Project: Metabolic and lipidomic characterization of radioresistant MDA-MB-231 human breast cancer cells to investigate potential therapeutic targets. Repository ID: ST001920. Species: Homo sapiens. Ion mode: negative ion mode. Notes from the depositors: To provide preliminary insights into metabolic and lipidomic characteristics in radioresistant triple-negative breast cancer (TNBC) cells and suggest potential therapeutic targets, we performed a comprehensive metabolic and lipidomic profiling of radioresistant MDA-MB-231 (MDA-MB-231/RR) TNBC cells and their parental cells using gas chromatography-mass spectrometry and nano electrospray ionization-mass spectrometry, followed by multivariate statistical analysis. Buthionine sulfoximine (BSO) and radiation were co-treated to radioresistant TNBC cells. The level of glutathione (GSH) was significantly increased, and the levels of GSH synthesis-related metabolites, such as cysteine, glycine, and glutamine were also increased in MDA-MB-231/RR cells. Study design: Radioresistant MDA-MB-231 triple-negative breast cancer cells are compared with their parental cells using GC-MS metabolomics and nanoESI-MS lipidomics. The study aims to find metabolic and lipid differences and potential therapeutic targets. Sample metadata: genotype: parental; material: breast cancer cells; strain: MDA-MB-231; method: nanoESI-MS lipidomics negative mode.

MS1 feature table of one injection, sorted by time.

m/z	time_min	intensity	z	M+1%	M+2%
816.5	1.48	2.1e3	-	-	-
648.4	1.48	2.1e3	-	-	-
863.7	1.48	5.5e3	-	-	-
835.6	1.48	4.9e3	-	-	-
539.5	1.48	4.2e3	-	-	-
761.7	1.48	3.6e3	-	-	-
862.6	1.48	2.8e3	-	-	-
552.6	1.48	2.4e3	-	-	-
806.1	1.48	2.3e3	-	-	-
888.7	1.48	3.9e3	-	-	-
718.6	1.48	3.8e3	1	66	-
1062.5	1.48	2.7e3	1	75	-
1039.3	1.48	2.3e3	-	-	-
548.1	1.48	2.1e3	-	-	-
612.0	1.49	4.2e3	-	-	-
834.6	1.49	3.7e3	-	-	-
613.5	1.49	3.1e3	-	-	-
617.6	1.49	2.7e3	-	-	-
913.6	1.49	2.1e3	-	-	-
568.1	1.49	5.5e3	-	-	-
608.2	1.49	5.4e3	-	-	-
511.1	1.49	5.0e3	-	-	-
567.2	1.49	4.4e3	-	-	-
577.7	1.49	3.4e3	-	-	-
552.2	1.49	3.1e3	-	-	-
1088.6	1.49	2.4e3	-	-	-
791.3	1.49	2.2e3	-	-	-
615.2	1.49	3.4e3	-	-	-
598.1	1.49	2.9e3	-	-	-
578.8	1.49	2.7e3	-	-	-
745.7	1.49	2.7e3	-	-	-
783.5	1.49	2.5e3	-	-	-
1038.5	1.49	2.4e3	1	96	-
642.1	1.49	2.3e3	-	-	-
601.0	1.49	2.2e3	-	-	-
539.2	1.49	5.2e3	-	-	-
818.5	1.49	3.7e3	-	-	-
1040.5	1.49	3.2e3	-	-	-
774.5	1.49	2.6e3	-	-	-
596.4	1.50	5.6e3	1	53	-
748.6	1.50	5.1e3	-	-	-
592.2	1.50	5.0e3	-	-	-
614.5	1.50	3.1e3	-	-	-
883.6	1.50	2.4e3	-	-	-
618.4	1.50	2.3e3	-	-	-
804.5	1.50	2.3e3	-	-	-
640.6	1.50	2.3e3	-	-	-
865.6	1.50	2.2e3	-	-	-
812.6	1.50	2.1e3	-	-	-
509.3	1.50	5.8e3	-	-	-
808.4	1.50	4.1e3	-	-	-
836.6	1.50	3.5e3	-	-	-
598.0	1.50	3.2e3	-	-	-
1064.8	1.50	2.8e3	-	-	-
757.4	1.50	2.3e3	-	-	-
636.1	1.50	2.2e3	-	-	-
838.5	1.50	2.1e3	-	-	-
721.5	1.50	2.1e3	-	-	-
630.7	1.50	3.2e3	-	-	-
719.7	1.50	2.1e3	-	-	-
886.6	1.50	4.5e3	-	-	-
719.6	1.50	3.8e3	1	50	-
508.7	1.50	3.8e3	-	-	-
557.8	1.50	2.4e3	-	-	-
844.5	1.50	2.3e3	-	-	-
776.8	1.50	2.2e3	1	72	-
886.6	1.50	4.9e3	-	-	-
550.2	1.50	3.9e3	-	-	-
635.2	1.50	2.6e3	-	-	-
619.1	1.50	2.5e3	-	-	-
863.7	1.51	5.4e3	-	-	-
568.2	1.51	5.1e3	-	-	-
614.2	1.51	4.1e3	-	-	-
591.9	1.51	3.5e3	-	-	-
606.3	1.51	2.9e3	-	-	-
620.2	1.51	2.7e3	-	-	-
626.2	1.51	2.6e3	1	43	-
616.1	1.51	5.1e3	-	-	-
810.4	1.51	3.9e3	-	-	-
507.1	1.51	2.8e3	-	-	-
732.3	1.51	2.3e3	-	-	-
777.5	1.51	2.2e3	-	-	-
844.5	1.51	2.2e3	-	-	-
722.6	1.51	3.0e3	-	-	-
1042.6	1.51	2.5e3	-	-	-
592.5	1.51	4.2e3	-	-	-
805.5	1.51	3.9e3	-	-	-
556.7	1.51	3.3e3	-	-	-
819.5	1.51	2.9e3	-	-	-
1086.1	1.51	2.6e3	1	61	-
1066.4	1.51	2.5e3	-	-	-
783.4	1.51	2.5e3	-	-	-
512.1	1.51	2.5e3	-	-	-
835.6	1.51	5.6e3	-	-	-
593.3	1.51	4.8e3	-	-	-
534.1	1.51	3.1e3	-	-	-
640.2	1.51	2.7e3	-	-	-
533.1	1.51	2.5e3	-	-	-
1014.5	1.51	2.4e3	-	-	-
640.8	1.51	2.1e3	-	-	-
616.0	1.52	5.7e3	1	59	-
580.3	1.52	4.1e3	-	-	-
589.1	1.52	4.0e3	-	-	-
582.5	1.52	4.9e3	-	-	-
607.0	1.52	4.3e3	-	-	-
807.1	1.52	4.0e3	-	-	-
718.7	1.52	3.9e3	1	70	-
635.9	1.52	2.5e3	-	-	-
557.1	1.52	3.9e3	-	-	-
566.8	1.52	2.9e3	-	-	-
831.7	1.52	2.8e3	-	-	-
759.2	1.52	3.7e3	-	-	-
818.7	1.52	3.6e3	-	-	-
1067.0	1.52	2.7e3	-	-	-
750.8	1.52	2.5e3	-	-	-
1065.5	1.52	2.4e3	-	-	-
618.1	1.53	3.2e3	-	-	-
552.1	1.53	3.1e3	-	-	-
617.7	1.53	2.5e3	-	-	-
1064.3	1.53	2.1e3	-	-	-
807.9	1.53	5.3e3	-	-	-
607.1	1.53	4.8e3	-	-	-
913.6	1.53	2.5e3	1	62	-
888.3	1.53	2.4e3	-	-	-
721.5	1.53	2.3e3	-	-	-
599.5	1.53	2.2e3	-	-	-
751.5	1.53	2.2e3	-	-	-
511.1	1.53	5.5e3	-	-	-
611.0	1.53	5.3e3	-	-	-
600.4	1.53	2.9e3	1	57	-
775.6	1.53	2.8e3	-	-	-
1064.9	1.53	2.1e3	-	-	-
638.1	1.53	2.1e3	-	-	-
748.6	1.53	4.9e3	1	48	-
576.2	1.53	4.4e3	-	-	-
864.4	1.53	3.0e3	-	-	-
792.5	1.53	2.6e3	-	-	-
838.6	1.53	2.4e3	-	-	-
816.4	1.53	2.4e3	-	-	-
484.3	1.53	2.2e3	-	-	-
1041.5	1.53	2.2e3	-	-	-
556.3	1.53	2.1e3	-	-	-
1064.4	1.53	2.1e3	-	-	-
558.1	1.53	4.1e3	-	-	-
580.2	1.53	3.7e3	-	-	-
596.9	1.53	2.6e3	-	-	-
719.7	1.53	2.4e3	-	-	-
812.5	1.53	2.3e3	-	-	-
811.4	1.53	2.2e3	-	-	-
789.6	1.54	5.0e3	-	-	-
558.3	1.54	3.7e3	-	-	-
784.8	1.54	3.2e3	-	-	-
746.5	1.54	2.7e3	-	-	-
589.7	1.54	2.5e3	-	-	-
811.0	1.54	2.1e3	-	-	-
630.8	1.54	2.1e3	-	-	-
819.5	1.54	3.2e3	1	77	-
889.8	1.54	2.7e3	-	-	-
632.7	1.54	2.6e3	-	-	-
777.4	1.54	2.4e3	-	-	-
610.8	1.54	5.7e3	-	-	-
589.6	1.54	3.0e3	-	-	-
581.1	1.54	2.8e3	-	-	-
599.3	1.54	2.4e3	-	-	-
568.2	1.54	5.3e3	-	-	-
609.8	1.54	5.2e3	-	-	-
588.2	1.54	4.0e3	-	-	-
509.6	1.54	3.5e3	-	-	-
606.3	1.54	3.0e3	-	-	-
804.8	1.54	2.4e3	-	-	-
764.5	1.54	2.3e3	-	-	-
550.2	1.54	3.8e3	-	-	-
861.6	1.54	3.5e3	-	-	-
716.6	1.54	2.5e3	-	-	-
533.5	1.54	2.5e3	-	-	-
570.4	1.54	2.2e3	-	-	-
559.3	1.55	5.7e3	-	-	-
807.5	1.55	5.1e3	-	-	-
758.0	1.55	4.1e3	-	-	-
591.8	1.55	3.5e3	-	-	-
805.6	1.55	3.3e3	-	-	-
1041.7	1.55	2.4e3	-	-	-
595.3	1.55	5.0e3	-	-	-
718.6	1.55	4.2e3	-	-	-
835.8	1.55	4.2e3	-	-	-
557.0	1.55	4.1e3	-	-	-
836.5	1.55	3.8e3	-	-	-
808.9	1.55	3.4e3	-	-	-
551.1	1.55	3.0e3	-	-	-
804.5	1.55	2.3e3	-	-	-
630.6	1.55	2.2e3	-	-	-
538.3	1.55	4.7e3	-	-	-
809.8	1.55	3.5e3	-	-	-
632.2	1.55	3.3e3	-	-	-
746.7	1.55	2.2e3	-	-	-
600.0	1.55	3.1e3	-	-	-
618.4	1.55	2.6e3	-	-	-
1088.2	1.55	2.4e3	-	-	-
641.4	1.55	2.3e3	-	-	-
601.0	1.55	2.3e3	-	-	-
838.5	1.55	2.1e3	-	-	-
789.4	1.56	5.1e3	1	76	-
612.6	1.56	4.7e3	-	-	-
750.6	1.56	3.2e3	-	-	-
557.4	1.56	2.7e3	-	-	-
625.0	1.56	2.3e3	-	-	-
567.8	1.56	3.4e3	-	-	-
864.7	1.56	3.3e3	-	-	-
556.5	1.56	2.9e3	-	-	-
861.3	1.56	2.7e3	-	-	-
630.8	1.56	2.3e3	-	-	-
582.3	1.56	5.0e3	-	-	-
747.7	1.56	5.0e3	-	-	-
774.6	1.56	3.0e3	1	66	-
551.3	1.56	2.9e3	-	-	-
831.7	1.56	2.7e3	-	-	-
552.4	1.56	2.5e3	-	-	-
582.5	1.56	5.4e3	-	-	-
576.1	1.56	3.5e3	-	-	-
722.6	1.56	3.3e3	1	39	-
614.2	1.56	3.3e3	-	-	-
773.6	1.56	2.8e3	-	-	-
1067.0	1.56	2.5e3	-	-	-
624.2	1.56	2.4e3	-	-	-
507.3	1.56	2.2e3	-	-	-
593.4	1.56	3.4e3	-	-	-
889.6	1.56	3.1e3	-	-	-
833.6	1.56	2.7e3	-	-	-
599.7	1.56	2.7e3	-	-	-
1041.7	1.56	2.4e3	-	-	-
804.4	1.56	2.2e3	-	-	-
1066.0	1.56	2.1e3	-	-	-
748.6	1.57	5.1e3	1	50	-
612.0	1.57	4.5e3	-	-	-
560.2	1.57	3.8e3	-	-	-
640.1	1.57	2.8e3	-	-	-
837.6	1.57	2.4e3	-	-	-
791.5	1.57	2.2e3	-	-	-
766.6	1.57	2.2e3	-	-	-
776.8	1.57	2.2e3	-	-	-
568.2	1.57	5.7e3	-	-	-
577.9	1.57	4.8e3	-	-	-
592.1	1.57	4.7e3	-	-	-
818.5	1.57	4.3e3	1	60	-
551.0	1.57	3.8e3	-	-	-
581.9	1.57	2.9e3	-	-	-
625.9	1.57	2.9e3	1	61	-
1012.5	1.57	2.6e3	-	-	-
1063.3	1.57	2.4e3	-	-	-
558.6	1.57	4.7e3	-	-	-
818.5	1.57	4.3e3	1	60	-
557.1	1.57	3.9e3	-	-	-
746.6	1.57	3.4e3	-	-	-
718.7	1.57	3.2e3	-	-	-
1040.6	1.57	2.9e3	-	-	-
484.3	1.57	2.4e3	-	-	-
635.0	1.57	2.3e3	-	-	-
805.2	1.57	2.3e3	-	-	-
807.6	1.57	5.2e3	-	-	-
590.2	1.57	4.6e3	-	-	-
1012.6	1.57	2.1e3	-	-	-
560.6	1.58	5.0e3	-	-	-
614.2	1.58	3.3e3	-	-	-
641.2	1.58	2.5e3	-	-	-
1086.0	1.58	2.1e3	-	-	-
886.6	1.58	5.1e3	-	-	-
591.2	1.58	3.4e3	-	-	-
1065.2	1.58	3.3e3	-	-	-
590.9	1.58	3.0e3	-	-	-
1062.0	1.58	2.2e3	-	-	-
834.5	1.58	2.7e3	-	-	-
1012.8	1.58	2.2e3	1	101	-
568.0	1.58	3.9e3	-	-	-
615.5	1.58	2.7e3	-	-	-
598.2	1.58	2.5e3	-	-	-
641.8	1.58	2.2e3	-	-	-
1068.6	1.58	2.1e3	1	79	-
607.1	1.58	4.0e3	-	-	-
591.5	1.58	3.2e3	-	-	-
618.1	1.58	3.0e3	-	-	-
836.2	1.58	2.7e3	-	-	-
617.5	1.58	2.4e3	-	-	-
886.0	1.59	5.8e3	-	-	-
540.2	1.59	4.6e3	1	32	-
578.9	1.59	4.2e3	-	-	-
568.8	1.59	4.0e3	-	-	-
596.8	1.59	4.0e3	1	59	-
590.8	1.59	3.7e3	-	-	-
511.9	1.59	3.6e3	-	-	-
540.1	1.59	3.6e3	1	41	-
607.5	1.59	3.3e3	-	-	-
576.8	1.59	2.8e3	-	-	-
576.5	1.59	2.6e3	-	-	-
553.1	1.59	2.5e3	-	-	-
579.2	1.59	3.5e3	-	-	-
512.1	1.59	2.4e3	-	-	-
580.2	1.59	4.3e3	-	-	-
568.4	1.59	4.2e3	-	-	-
634.0	1.59	2.3e3	-	-	-
811.5	1.59	2.1e3	-	-	-
583.0	1.59	5.8e3	-	-	-
569.2	1.59	2.7e3	-	-	-
540.2	1.60	3.3e3	-	-	-
552.2	1.60	3.3e3	-	-	-
750.6	1.60	2.9e3	-	-	-
596.9	1.60	2.4e3	-	-	-
790.7	1.60	2.3e3	-	-	-
617.8	1.60	2.1e3	-	-	-
593.5	1.60	4.0e3	-	-	-
533.0	1.60	2.8e3	-	-	-
508.5	1.60	3.6e3	-	-	-
595.9	1.60	4.6e3	-	-	-
593.3	1.60	3.2e3	-	-	-
610.2	1.61	5.6e3	-	-	-
560.0	1.61	4.4e3	-	-	-
809.8	1.61	2.8e3	-	-	-
578.2	1.61	5.8e3	-	-	-
509.2	1.61	5.6e3	-	-	-
623.5	1.61	2.6e3	-	-	-
1065.5	1.61	2.3e3	-	-	-
613.0	1.61	4.6e3	-	-	-
510.5	1.61	3.9e3	-	-	-
575.7	1.61	2.5e3	-	-	-
590.3	1.61	4.4e3	-	-	-
1066.8	1.61	2.9e3	-	-	-
747.3	1.61	2.6e3	-	-	-
648.2	1.61	2.4e3	-	-	-
539.1	1.61	5.3e3	-	-	-
807.8	1.62	5.3e3	-	-	-
758.2	1.62	4.6e3	-	-	-
615.6	1.62	3.6e3	-	-	-
630.8	1.62	3.4e3	-	-	-
642.2	1.62	2.6e3	-	-	-
1064.7	1.62	2.5e3	-	-	-
636.9	1.62	2.2e3	-	-	-
599.0	1.62	2.1e3	-	-	-
863.7	1.62	5.7e3	-	-	-
608.3	1.62	5.6e3	-	-	-
592.2	1.62	4.9e3	-	-	-
748.6	1.62	4.4e3	-	-	-
550.2	1.62	4.0e3	-	-	-
818.5	1.62	3.9e3	-	-	-
790.4	1.62	3.6e3	-	-	-
809.3	1.62	3.3e3	-	-	-
636.2	1.62	2.1e3	-	-	-
509.0	1.62	5.2e3	-	-	-
835.6	1.62	4.6e3	-	-	-
784.2	1.62	3.7e3	-	-	-
774.8	1.62	3.3e3	-	-	-
832.3	1.62	3.0e3	-	-	-
757.6	1.62	2.9e3	-	-	-
624.5	1.62	2.3e3	-	-	-
1014.5	1.62	2.2e3	-	-	-
595.2	1.62	5.1e3	-	-	-
578.4	1.62	4.6e3	-	-	-
719.6	1.62	2.8e3	-	-	-
649.1	1.62	2.4e3	1	67	-
802.4	1.62	2.3e3	1	42	-
888.6	1.62	2.9e3	-	-	-
567.8	1.62	2.8e3	-	-	-
620.1	1.62	2.1e3	-	-	-
805.6	1.63	3.3e3	-	-	-
632.3	1.63	3.3e3	-	-	-
622.2	1.63	2.9e3	-	-	-
600.1	1.63	2.8e3	-	-	-
634.0	1.63	2.6e3	-	-	-
885.1	1.63	2.5e3	-	-	-
766.5	1.63	2.1e3	-	-	-
592.4	1.63	4.8e3	-	-	-
593.8	1.63	4.7e3	-	-	-
534.1	1.63	3.8e3	-	-	-
550.9	1.63	3.5e3	-	-	-
834.5	1.63	3.2e3	-	-	-
833.9	1.63	2.7e3	-	-	-
883.7	1.63	2.2e3	-	-	-
568.2	1.63	5.0e3	-	-	-
632.1	1.63	3.7e3	-	-	-
617.0	1.63	3.4e3	-	-	-
619.4	1.63	2.5e3	-	-	-
859.6	1.63	2.4e3	-	-	-
621.3	1.63	2.1e3	-	-	-
863.6	1.63	5.4e3	1	57	-
861.7	1.63	4.1e3	-	-	-
718.8	1.63	3.6e3	-	-	-
613.4	1.63	3.5e3	-	-	-
1065.8	1.63	2.9e3	-	-	-
631.1	1.63	2.9e3	-	-	-
806.6	1.63	2.8e3	-	-	-
804.4	1.63	2.4e3	-	-	-
1040.3	1.63	2.2e3	-	-	-
1062.2	1.63	2.1e3	-	-	-
595.5	1.64	5.4e3	-	-	-
507.1	1.64	2.5e3	-	-	-
808.6	1.64	4.6e3	1	59	-
569.2	1.64	2.7e3	-	-	-
837.5	1.64	2.5e3	1	81	-
859.4	1.64	2.4e3	1	55	-
749.6	1.64	2.4e3	-	-	-
720.7	1.64	2.1e3	-	-	-
844.5	1.64	2.1e3	-	-	-
